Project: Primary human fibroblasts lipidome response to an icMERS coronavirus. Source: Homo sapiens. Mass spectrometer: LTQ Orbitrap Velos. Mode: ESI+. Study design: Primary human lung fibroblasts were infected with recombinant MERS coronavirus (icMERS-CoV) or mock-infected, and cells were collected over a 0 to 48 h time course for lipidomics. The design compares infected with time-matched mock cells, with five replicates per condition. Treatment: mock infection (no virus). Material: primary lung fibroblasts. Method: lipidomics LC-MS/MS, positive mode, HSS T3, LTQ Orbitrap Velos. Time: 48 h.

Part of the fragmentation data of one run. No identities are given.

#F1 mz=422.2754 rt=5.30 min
	404.3981   1000
	377.3081   850
	405.2239   414
	113.0138   398
	390.3772   398
	359.3814   395
	123.1245   291
	292.3061   264
	125.0855   230
	348.4269   204
	358.6702   172
	407.0150   172
	335.3157   170
	345.3349   169
	364.3611   162
	102.1315   150
	341.0513   148
	301.3331   141

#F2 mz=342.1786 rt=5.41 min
	297.1597   1000
	279.1764   396
	325.2707   271
	324.3298   251
	289.8992   144
	298.2441   89
	193.1205   85
	183.1987   84
	244.2710   73
	221.2575   72
	254.2820   70
	247.2982   67
	282.3526   64
	306.3420   64
	307.3333   62
	222.1849   62
	147.1330   58
	253.1462   57

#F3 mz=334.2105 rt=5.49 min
	316.1967   1000
	251.2068   251
	289.1391   241
	317.3004   183
	271.0904   183
	260.1976   155
	112.9698   151
	171.0510   122
	101.0419   108
	169.0327   106
	293.2132   104
	181.1449   100
	250.1501   69
	292.2074   67
	155.1669   66
	97.1069   64
	287.9916   61
	280.1595   50

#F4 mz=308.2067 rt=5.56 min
	291.1503   1000
	290.2072   538
	100.9570   279
	263.2129   176
	223.1194   114
	272.1814   103
	99.0262   102
	236.2059   87
	248.0930   80
	249.2009   74
	253.1151   64
	219.2608   61
	135.1086   59
	245.0692   57
	293.2493   53
	235.2115   49
	250.0921   44
	266.2209   41

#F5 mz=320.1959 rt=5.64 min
	302.2142   1000
	303.2222   700
	99.0866   685
	157.0982   456
	115.0348   382
	143.0061   357
	237.1562   288
	125.0583   228
	163.1246   199
	195.1275   186
	257.2343   173
	139.1386   171
	246.1993   160
	285.1637   153
	275.2336   130
	96.9800   121
	141.0952   95
	165.0734   90

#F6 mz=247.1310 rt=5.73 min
	229.1286   1000
	219.1670   708
	205.2142   593
	189.2054   352
	201.1306   313
	187.2370   286
	148.9998   210
	135.0450   168
	203.1442   148
	130.9271   132
	211.1882   130
	125.0180   114
	151.0990   104
	230.1663   92
	191.0608   84
	119.0403   76
	173.2068   63
	163.0255   54

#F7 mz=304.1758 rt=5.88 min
	287.1913   1000
	211.2185   794
	286.2364   778
	269.2601   326
	169.1364   238
	237.1790   232
	251.1978   202
	139.1468   171
	99.0457   170
	113.0605   159
	125.0701   122
	101.0506   119
	187.0216   105
	141.0708   105
	111.1325   99
	183.1929   95
	185.1400   93
	219.2162   92

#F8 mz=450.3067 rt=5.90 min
	392.3041   1000
	433.3287   445
	387.3084   418
	432.3774   282
	372.4207   270
	405.3164   210
	369.3260   168
	394.3312   152
	415.3536   147
	123.1133   146
	393.3400   140
	285.1971   138
	137.0699   118
	155.1150   105
	371.2843   96
	284.0771   94
	356.3490   94
	127.0739   92

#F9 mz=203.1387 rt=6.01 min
	155.1603   1000
	74.0321   743
	140.1228   239
	112.1143   167
	175.0918   162
	170.1635   147
	123.1217   83
	161.1533   80
	157.1022   67
	185.2075   62
	113.0751   54
	147.0967   47
	142.9889   27
	145.0955   25
	107.1446   21
	158.9972   19
	171.1951   17
	200.1075   14

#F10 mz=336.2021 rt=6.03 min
	318.2139   1000
	319.2367   313
	252.0863   220
	273.1681   110
	285.3000   102
	248.1345   102
	95.1061   94
	100.9288   92
	276.2149   90
	262.1501   78
	115.0256   70
	291.2632   63
	111.0556   57
	278.1059   56
	99.0195   51
	308.2058   51
	135.9322   50
	123.0229   45

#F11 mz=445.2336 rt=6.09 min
	429.2185   1000
	255.1284   270
	329.2392   226
	427.3963   214
	295.2378   156
	371.2524   142
	357.2151   138
	313.1740   127
	385.2600   117
	239.1770   117
	436.9487   109
	400.3002   95
	426.7166   93
	333.2042   89
	311.2507   88
	411.3525   81
	353.2422   81
	253.1367   80

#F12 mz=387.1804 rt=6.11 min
	105.0029   1000
	281.0853   473
	263.0442   160
	126.9642   157
	265.0871   93
	118.9579   64
	233.0325   58
	245.1024   46
	145.0265   41
	369.1896   41
	96.9774   36
	136.9595   21
	109.0229   18
	203.0840   15

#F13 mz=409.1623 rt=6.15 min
	392.2655   1000
	292.2103   719
	293.1774   386
	391.3050   177
	332.2486   175
	333.2345   140
	361.3425   102
	364.2926   82
	360.3609   72
	363.2791   49
	349.2839   42
	390.3055   30
	335.2739   22
	279.2722   19
	291.3284   18
	373.3799   17
	377.3331   15
	346.2098   15

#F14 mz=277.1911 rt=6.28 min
	259.1565   1000
	204.9810   214
	221.1319   176
	231.1576   123
	203.0302   123
	219.1097   120
	235.1116   110
	148.9893   100
	217.1670   80
	249.2465   80
	241.2611   65
	146.1035   56
	245.1045   52
	260.1825   49
	199.1395   42
	201.1134   42
	175.0653   39
	207.1710   38

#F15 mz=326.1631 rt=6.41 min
	308.2413   1000
	243.1833   636
	309.2130   553
	281.2315   429
	219.1375   413
	266.2784   376
	251.0699   361
	291.2162   242
	294.2157   212
	280.3164   163
	226.1802   146
	252.1296   144
	296.9404   142
	183.1918   139
	267.1379   132
	290.3106   128
	214.2317   126
	194.1135   96

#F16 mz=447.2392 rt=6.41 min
	181.0236   1000
	289.1047   757
	402.2384   381
	447.2360   120
	348.2275   60
	100.1117   59
	119.0491   44
	337.8236   42
	409.9922   41
	440.7205   40
	438.7398   39
	97.9084   34
	233.1178   34

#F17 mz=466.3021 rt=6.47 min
	448.3020   1000
	419.3544   935
	408.2799   728
	421.3647   543
	449.4125   365
	420.6553   225
	381.2309   207
	409.1816   206
	390.2921   183
	379.3191   160
	292.2987   148
	403.2278   146
	365.3047   135
	393.3205   135
	113.0561   134
	407.3058   132
	392.4113   130
	411.1501   128

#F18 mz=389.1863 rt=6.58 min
	104.9925   1000
	106.0206   654
	283.1119   516
	282.1025   297
	333.2852   239
	265.1024   188
	126.9578   166
	107.0132   147
	371.3785   112
	281.1339   103
	267.1413   93
	264.0959   72
	235.1201   66
	266.1379   64
	119.0430   64
	129.0382   58
	127.9945   51
	234.1469   44

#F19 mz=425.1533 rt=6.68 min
	408.3193   1000
	407.4335   106
	390.2842   65
	289.2023   48
	365.3609   35
	326.3478   20
	305.2289   19
	367.2783   18
	324.1592   18
	253.2682   17
	409.1839   17
	323.2516   17
	379.2234   16
	406.4045   16
	337.2972   15
	293.1478   13
	137.0419   11
	393.4131   11

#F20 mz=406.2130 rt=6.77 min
	304.1153   1000
	389.2748   479
	361.1966   383
	388.2055   244
	360.3288   152
	343.2697   94
	276.1305   71
	206.1418   43
	346.2962   42
	387.4475   42
	348.3214   37
	374.7506   37
	123.0674   36
	370.2526   35
	305.2748   35
	125.0383   34
	322.3533   34
	365.3049   28

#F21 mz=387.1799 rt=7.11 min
	104.9818   1000
	281.0464   489
	263.0477   171
	126.9270   155
	265.0647   100
	118.9335   58
	144.9363   47
	232.9943   46
	245.1008   44
	96.9611   38
	369.2545   38
	108.9422   25
	136.9557   23
	203.0305   21
	215.0769   12
	103.0787   11

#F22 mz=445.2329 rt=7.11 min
	429.1523   1000
	427.3068   132
	310.2046   86
	400.4445   80
	151.1641   78
	399.3863   74
	366.4304   60
	186.0561   56
	295.3673   53
	244.2315   51
	315.3158   51
	381.0676   50
	387.3864   50
	283.1201   45
	292.2623   43
	369.3480   32
	364.3175   31
	140.0034   31

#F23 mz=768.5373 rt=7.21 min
	393.4205   1000
	382.1521   901
	410.2036   888
	751.0392   859
	577.4515   752
	751.7197   637
	376.4251   493
	500.5031   482
	592.6841   437
	383.0867   414
	379.8548   401
	705.2822   371
	709.0358   341
	516.2813   334
	409.2825   304
	648.3456   293
	574.7853   278
	730.6857   232

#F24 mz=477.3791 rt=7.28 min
	102.0341   1000
	376.2773   171
	377.2851   113
	378.2921   23
	460.4294   18
	421.3528   15
	459.4887   13

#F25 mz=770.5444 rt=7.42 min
	395.4375   1000
	752.5217   939
	753.7484   709
	409.9767   577
	409.2727   569
	748.7961   540
	393.3792   494
	673.6277   468
	685.3098   467
	394.4371   438
	725.5101   394
	507.1330   346
	479.1514   325
	687.1543   288
	652.5786   280
	745.1827   278
	492.0817   277
	503.3367   272

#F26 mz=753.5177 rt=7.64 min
	377.3142   1000
	376.2955   641
	378.2991   605

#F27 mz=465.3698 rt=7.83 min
	378.2864   1000
	377.4623   524
	402.4660   499
	447.2516   444
	448.1834   433
	376.3686   377
	420.3857   259
	405.3344   79
	407.3356   76
	297.2599   75
	421.1670   70
	387.0818   64
	250.1669   61
	389.2472   54
	303.2894   51
	364.1652   51
	243.0572   47
	457.4196   44

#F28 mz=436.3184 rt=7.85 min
	377.3976   1000
	376.3391   299
	378.4107   242
	418.3123   159
	419.3153   50
	248.9656   39
	322.3055   38
	351.0363   35
	325.0329   26
	320.3587   26
	334.3635   21
	255.2222   19
	316.2757   19
	339.2372   19
	373.4301   18
	392.1825   16
	402.1904   16
	352.1975   16

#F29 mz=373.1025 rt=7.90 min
	313.2006   1000
	271.1154   658
	197.0784   637
	274.2219   406

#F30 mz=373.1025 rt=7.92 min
	355.2894   1000
	313.1361   963
	356.2254   398
	271.0513   253
	328.2350   253
	283.3324   188
	310.3506   183
	327.3161   182
	288.1789   165
	253.1533   162
	317.2252   146
	257.1450   146
	357.1628   142
	341.3348   138
	315.1613   128
	197.0974   117
	182.9389   116
	189.0760   110

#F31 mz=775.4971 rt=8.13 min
	399.2446   1000
	400.2473   586
	398.2410   586

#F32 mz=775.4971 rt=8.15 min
	399.2892   1000
	400.2629   593
	398.2905   583

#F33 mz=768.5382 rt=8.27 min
	393.3878   1000
	627.7328   517
	751.2286   469
	709.0991   408
	750.3807   342
	683.2175   292
	684.0260   279
	709.7238   233
	645.4658   227
	535.1906   226
	725.2802   210
	366.3635   209
	733.5403   193
	376.2171   193
	682.5607   192
	684.6944   178
	559.3731   168
	605.6746   152

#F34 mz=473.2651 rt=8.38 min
	372.3398   1000
	455.4641   301
	371.3232   277
	417.3806   269
	373.3357   242
	456.3348   204
	332.2494   173
	413.3501   130
	415.3900   107
	410.3150   104
	425.4416   103
	428.3318   94
	374.2968   89
	297.2779   89
	325.3430   88
	388.3055   88
	465.4333   64
	429.3649   64

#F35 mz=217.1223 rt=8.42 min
	189.1429   1000
	199.1031   801
	173.1001   676
	175.1998   344
	149.0212   308
	155.0622   208
	157.1424   192
	161.1777   179
	147.1151   165
	145.1610   159
	123.1465   136
	175.8659   82
	95.0783   75
	186.8052   63
	179.1583   55
	130.0527   42
	105.0696   41
	158.0055   40

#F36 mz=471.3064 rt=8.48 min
	371.2723   1000
	331.2669   174
	424.4139   142
	372.2832   113
	302.3303   90
	453.2028   68
	454.2352   62
	184.2045   59
	385.1343   50
	426.2943   49
	415.4395   37
	403.2146   31
	425.4117   27
	324.3071   22
	412.2403   22
	413.3124   20
	427.2151   20
	332.2890   20

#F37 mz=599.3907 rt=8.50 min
	298.2092   1000
	385.3249   784
	416.3036   496
	216.1441   477
	467.4216   477
	302.2993   245
	410.2746   100
	383.3300   91
	184.1302   63
	345.3749   48
	539.2536   45
	468.4899   40
	581.3488   39
	543.4660   38
	538.4727   36
	582.4476   32
	564.6319   29
	386.2531   28

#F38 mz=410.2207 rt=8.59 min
	392.2153   1000
	393.2547   591
	327.2494   538
	336.2141   470
	391.2950   252
	374.3626   158
	395.3205   154
	328.2513   125
	309.3299   116
	291.1443   107
	367.0904   103
	350.2706   101
	337.1654   95
	326.2280   88
	364.3244   85
	375.3558   80
	282.2972   80
	352.2500   64

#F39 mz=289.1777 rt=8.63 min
	271.2378   1000
	106.0101   431
	261.2960   348
	233.1718   187
	149.0910   136
	189.1572   135
	272.2742   109
	231.1658   105
	107.0507   104
	229.1777   97
	217.1949   92
	205.0004   85
	175.0065   79
	257.2464   57
	247.2164   54
	228.2624   50
	253.2882   49
	214.1659   42

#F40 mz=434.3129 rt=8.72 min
	416.4449   1000
	376.3297   271
	389.3281   203
	417.3597   137
	323.0406   120
	334.8907   116
	388.3041   92
	374.7300   76
	371.4192   71
	425.8293   68
	390.3350   66
	403.3343   54
	325.1065   54
	378.2759   50
	317.2771   47
	277.1723   47
	375.6504   42
	385.2955   38

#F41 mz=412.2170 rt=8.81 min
	395.3469   1000
	394.3352   847
	351.2863   759
	311.0607   405
	367.3941   308
	328.1686   190
	403.6653   171
	377.4102   130
	356.1019   121
	349.3450   120
	393.2721   119
	354.3127   116
	324.2696   113
	327.2714   109
	368.1582   105
	352.1133   96
	221.2060   88
	183.1676   88

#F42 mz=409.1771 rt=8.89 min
	391.3157   1000
	392.3503   735
	394.3547   336
	327.1927   303
	390.2782   249
	349.2458   244
	364.3759   203
	336.2341   144
	309.2174   130
	335.2312   108
	320.3065   91
	293.1595   90
	308.2408   83
	141.1139   81
	393.2982   76
	307.2448   75
	287.1992   74
	379.2881   73

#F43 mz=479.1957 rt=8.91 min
	423.1562   1000
	447.3191   143
	424.1212   109
	434.3585   56
	461.3814   39
	367.0721   22
	448.3280   20
	192.9902   16
	462.2807   14
	179.0324   12
	449.2488   12
	161.0072   11

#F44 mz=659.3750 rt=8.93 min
	641.4056   1000
	599.3917   465
	437.8419   376
	616.1754   353
	555.7825   340
	569.3839   317
	583.2661   310
	364.7340   250
	615.3120   221
	393.1801   212
	629.4451   201
	642.5498   199
	521.5063   186
	548.5898   184
	222.9891   166
	606.5675   164
	388.4000   158
	623.7411   154

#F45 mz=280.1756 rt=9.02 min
	264.1082   1000
	263.1796   938
	145.9603   840
	144.9721   680
	89.0649   539
	150.9197   307
	208.0041   303
	90.0057   213
	207.0305   192
	151.9496   122
	245.1529   119
	239.1804   114
	249.2225   103
	221.1647   103
	235.1623   98
	135.0143   90
	161.1744   75
	233.2327   72

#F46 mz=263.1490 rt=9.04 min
	245.1746   1000
	141.0207   807
	132.0481   672
	217.1147   494
	207.1000   215
	149.1095   113
	235.2068   98
	191.1387   88
	205.1816   73
	177.1348   72
	175.1262   65
	179.0966   60
	163.1376   59
	227.1878   56
	221.2232   55
	246.1044   55
	125.1370   51
	219.2688   49

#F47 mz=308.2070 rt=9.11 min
	290.2216   1000
	262.9253   554
	252.2172   415
	291.2225   359
	231.2408   196
	119.0327   196
	138.9523   190
	261.2730   157
	298.6913   155
	123.0830   137
	266.2668   126
	199.1005   109
	230.2862   108
	149.1702   106
	245.0522   106
	276.6925   99
	237.2222   87
	209.0918   86

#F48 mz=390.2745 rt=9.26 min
	372.3149   1000
	334.1722   926
	333.1956   572
	327.0716   374
	345.2876   366
	335.1993   300
	306.2956   266
	373.3741   240
	222.1334   179
	312.3097   172
	330.1811   166
	332.3156   125
	355.3934   106
	288.1484   101
	317.2174   100
	153.0906   89
	109.0842   89
	358.3719   85

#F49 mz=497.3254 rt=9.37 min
	441.2148   1000
	128.9532   488
	279.8017   246
	431.0799   236
	95.0665   223

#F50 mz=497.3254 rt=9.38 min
	480.4910   1000
	441.3966   963
	437.3587   877
	479.3545   844
	452.4876   544
	409.4100   294
	410.4691   222
	208.1010   194
	438.3144   193
	237.1057   168
	387.4532   163
	253.1381   157
	311.3186   156
	422.3509   153
	439.3765   147
	465.2557   138
	295.2608   136
	355.2718   134

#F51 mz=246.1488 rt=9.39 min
	111.0440   1000
	204.1021   314
	94.0648   302
	146.0603   267
	186.0914   252
	201.1273   152
	149.0603   114
	158.0970   94
	218.0925   33
	109.8654   25

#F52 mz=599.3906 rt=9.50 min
	298.1752   1000
	499.3320   720
	184.1111   634
	216.0406   625
	302.1522   345
	467.4340   291
	385.2596   245
	459.4173   90
	166.0381   37
	500.3425   31
	159.0490   26
	581.2358   26
	543.5012   23
	242.1482   23
	202.1328   21
	217.0547   21
	367.1850   21
	327.2457   19

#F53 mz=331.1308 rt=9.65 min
	275.0779   1000
	174.9771   658
	231.1353   464
	271.3095   436
	313.2790   425
	314.2924   163
	253.0458   158
	209.1164   109
	149.0549   106
	270.2840   95
	227.0651   76
	83.0991   63
	101.0771   60
	247.1859   55
	181.1424   53
	287.1510   42
	286.2800   37
	296.3048   36

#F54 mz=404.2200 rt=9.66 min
	376.2593   1000
	292.2019   209
	302.1853   116
	320.1952   45
	128.9529   30
	216.9281   21
	268.8887   19
	363.2628   19
	295.0338   18
	402.1550   18
	182.8087   18
	233.0012   17
	99.0756   17
	96.9997   17
	103.0163   17
	107.9384   17
	167.0552   16
	184.9009   16

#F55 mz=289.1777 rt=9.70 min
	271.2372   1000
	106.0739   413
	149.0253   340
	261.2873   264
	233.2761   233
	272.2195   144
	229.2106   128
	107.1433   117
	228.2719   116
	231.1877   113
	257.1795   102
	215.1744   100
	167.1926   86
	243.2451   84
	163.1743   82
	88.0896   77
	245.2689   74
	205.1552   64

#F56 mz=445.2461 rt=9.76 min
	429.1287   1000
	428.1588   342
	437.1344   152
	427.1225   131
	399.2870   93
	371.1967   71
	409.3902   65
	385.1733   65
	359.1423   60
	323.8362   57
	383.0895   55
	347.2094   51
	400.2584   46
	341.1544   44
	384.1947   41
	345.2708   40
	382.2902   38
	196.9223   37

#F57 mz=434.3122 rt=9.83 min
	389.1987   1000
	333.1361   791
	332.1328   349
	434.3150   176
	98.9840   157
	376.2577   151
	388.1983   117
	331.1281   104
	210.9515   66
	431.0520   56
	325.3471   50
	253.8548   46
	165.9317   44
	307.0033   44

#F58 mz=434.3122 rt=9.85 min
	389.2310   1000
	388.2615   186
	376.3811   111
	416.4048   73
	417.3523   69
	322.9824   51
	425.3109   29
	402.2808   28
	374.2177   25
	371.3775   22
	334.8327   22
	276.1456   19
	321.0596   19
	392.3955   19
	325.0272   18
	225.2855   17
	337.2764   16
	215.1969   14

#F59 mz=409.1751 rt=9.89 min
	391.3484   1000
	392.3594   605
	349.2242   483
	364.3473   216
	390.4124   130
	373.3441   123
	363.4399   122
	140.1223   113
	351.2606   97
	319.3531   96
	307.1064   85
	335.3266   82
	400.3043   81
	374.3515   80
	309.2731   72
	365.2425   69
	207.1461   68
	137.1028   67

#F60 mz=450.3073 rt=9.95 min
	392.3991   1000
	432.3204   129
	405.3551   111
	433.2022   50
	390.1312   50
	379.2553   44
	407.3493   44
	444.4437   44
	428.4924   38
	377.3532   35
	369.2435   33
	387.2183   32
	123.0876   23
	394.1724   21
	365.4368   20
	366.2772   20
	329.2068   19
	441.8799   19

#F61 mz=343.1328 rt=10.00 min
	223.0672   1000
	104.9622   486
	221.0514   251
	325.1431   83
	240.2568   61
	283.2140   56
	193.1414   23
	205.0546   18
	298.2990   15
	255.2380   15
	239.1340   11
	269.1724   11

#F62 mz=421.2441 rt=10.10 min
	376.2819   1000
	319.1884   711
	337.1838   117
	375.3029   51
	403.3824   19
	320.2366   15
	235.1338   11

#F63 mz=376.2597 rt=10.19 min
	358.3456   1000
	293.2082   619
	359.3252   489
	302.2186   274
	292.1951   270
	331.2393   214
	318.2736   155
	294.1863   123
	275.1882   121
	209.1867   98
	265.0529   93
	367.7996   89
	313.2889   89
	306.2127   80
	290.9034   77
	303.2057   75
	341.2656   66
	239.1757   64

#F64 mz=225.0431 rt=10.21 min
	105.0334   1000
	166.9574   481
	209.0290   444
	211.0082   137
	207.1744   64
	109.1013   51
	165.0546   42
	179.1792   40
	123.1170   34
	95.0856   34
	149.1322   30
	113.0598   29
	147.0445   29
	184.9699   28
	197.0951   27
	167.1425   26
	108.9042   25
	208.0339   24

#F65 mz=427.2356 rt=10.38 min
	269.1763   1000
	409.3871   818
	287.2659   232
	315.3551   218
	391.2864   197
	128.9997   196
	139.8741   184
	367.2746   179
	305.2026   135
	185.1936   117
	368.3409   103
	369.2711   99
	295.2788   77
	123.0742   76
	255.2109   67
	193.0965   67
	397.6847   66
	203.1649   62

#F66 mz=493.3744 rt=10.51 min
	392.2637   1000
	102.1043   541
	448.4090   425
	476.4357   387
	475.4008   274
	485.0548   155
	457.2384   76
	449.2852   71
	417.4415   61
	391.3285   60
	447.7545   60
	435.3158   59
	374.2388   57
	393.2875   51
	461.3923   51
	375.3067   48
	451.4184   47
	266.1452   47

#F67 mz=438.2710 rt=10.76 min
	393.2573   1000
	338.2323   729
	309.2001   669
	375.2475   557
	308.1965   280
	298.2003   261
	392.2552   83
	291.1942   76
	128.9538   46
	374.2429   46
	124.8400   29
	311.2353   29
	210.1848   29
	418.5030   28
	93.9807   27
	292.8240   27
	352.7359   25

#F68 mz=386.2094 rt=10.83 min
	369.2159   1000
	341.2819   371
	368.2993   342
	326.0389   175
	350.3002   151
	323.2499   139
	328.1021   103
	313.2392   72
	328.9847   71
	339.3486   65
	160.0297   62
	244.2126   59
	303.1442   56
	270.0977   51
	335.8458   49
	351.3281   45
	254.2220   42
	324.3259   41

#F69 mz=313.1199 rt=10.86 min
	295.2220   1000
	257.1023   964
	271.2433   721
	83.0027   489
	205.0906   347
	253.3055   322
	174.9901   230
	277.3005   203
	285.3087   199
	281.2816   160
	296.2948   102
	254.1445   92
	239.1818   88
	259.1713   84
	267.2972   83
	225.2190   82
	255.1292   81
	227.1486   73

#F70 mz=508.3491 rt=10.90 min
	491.3456   1000
	490.3893   540
	463.4112   271
	472.2401   252
	473.3800   226
	448.2785   207
	423.2061   185
	450.3597   154
	465.4035   146
	309.1871   137
	413.3204   133
	392.3454   121
	464.4995   112
	404.2189   109
	325.1179   104
	395.2894   101
	271.2475   85
	426.3727   85

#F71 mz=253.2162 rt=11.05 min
	235.1419   1000
	217.1464   375
	221.0740   289
	207.1405   172
	195.0768   99
	193.0599   88
	165.0785   69
	175.1650   68
	123.0660   57
	179.1162   53
	137.0398   53
	209.2542   52
	135.0342   51
	169.0654   43
	125.0451   42
	97.0265   38
	211.0886   34
	141.0597   34

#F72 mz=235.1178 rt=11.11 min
	134.9983   1000
	217.1493   778
	179.1141   501
	113.0621   274
	165.0837   176
	175.1621   175
	177.1287   145
	97.1203   115
	193.1386   95
	118.0941   95
	137.1378   71
	151.0927   70
	123.0501   57
	149.0697   52
	189.1449   52
	99.0653   51
	207.1243   46
	191.1323   44

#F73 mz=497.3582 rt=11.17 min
	399.3697   1000
	182.0614   988
	116.1324   828
	441.4373   581
	479.4335   526
	198.1354   331
	488.7691   280
	439.3415   212
	312.3709   198
	300.2901   183
	324.4011   179
	480.5164   158
	422.4789   112
	453.3467   93
	311.2451   92
	437.2696   86
	471.1653   75
	155.0449   72

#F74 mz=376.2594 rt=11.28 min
	358.4146   1000
	293.2009   475
	359.3737   291
	302.2844   233
	306.2730   209
	292.1786   208
	209.1003   191
	326.9034   152
	331.1234   121
	294.3080   112
	316.0493   104
	361.2358   103
	344.2766   85
	168.1725   84
	303.2735   82
	320.9362   82
	257.1642   81
	193.1674   77
